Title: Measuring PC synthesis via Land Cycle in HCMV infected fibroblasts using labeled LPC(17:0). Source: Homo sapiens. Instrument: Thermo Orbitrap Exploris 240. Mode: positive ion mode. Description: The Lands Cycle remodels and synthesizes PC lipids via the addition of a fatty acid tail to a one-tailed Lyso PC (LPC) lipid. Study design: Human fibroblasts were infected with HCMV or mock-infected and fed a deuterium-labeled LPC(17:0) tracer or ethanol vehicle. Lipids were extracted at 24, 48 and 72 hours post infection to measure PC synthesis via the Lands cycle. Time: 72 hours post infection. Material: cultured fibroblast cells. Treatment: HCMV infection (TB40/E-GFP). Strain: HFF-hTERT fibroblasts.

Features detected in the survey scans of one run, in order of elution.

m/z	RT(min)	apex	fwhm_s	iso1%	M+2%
496.412	5.86	1.2e5	5	-	-
425.157	5.86	9.8e4	6	-	-
790.559	5.86	9.4e4	9	52	-
407.279	5.87	1.5e5	5	33	-
324.326	5.87	1.3e5	4	-	-
373.331	5.87	1.2e5	4	-	-
503.334	5.88	3.3e5	5	31	-
525.316	5.88	1.1e5	5	-	-
269.247	5.90	4.8e5	6	20	-
596.510	5.90	1.6e5	4	32	-
291.229	5.90	1.6e5	5	-	-
219.211	5.90	1.0e5	7	-	-
288.922	5.90	9.7e4	20	-	-
298.310	5.91	7.3e5	4	17	-
481.352	5.91	3.4e5	6	35	-
237.221	5.91	2.0e5	6	19	-
432.356	5.91	1.9e5	3	-	-
410.374	5.91	1.5e5	4	-	-
1372.795	5.91	1.1e5	4	70	-
807.552	5.91	9.6e4	8	62	56
999.803	5.91	9.0e4	5	-	-
590.514	5.92	3.9e5	4	40	-
521.345	5.92	1.8e5	5	26	-
600.483	5.92	9.2e4	5	50	-
803.543	5.93	1.0e6	4	54	17
798.588	5.93	6.6e5	4	52	18
435.322	5.93	5.3e5	5	29	-
1169.715	5.93	3.2e5	4	75	32
261.148	5.93	2.8e5	5	19	-
1191.697	5.93	2.1e5	4	69	27
438.334	5.93	1.6e5	6	-	-
322.251	5.93	1.1e5	6	-	-
436.342	5.93	1.1e5	4	-	-
481.254	5.93	1.1e5	3	-	-
464.373	5.94	7.7e5	5	30	-
472.436	5.94	3.9e5	5	30	-
266.284	5.94	3.4e5	11	22	-
429.240	5.94	2.8e5	6	26	-
490.389	5.94	2.2e5	4	25	-
552.483	5.94	1.7e5	3	-	-
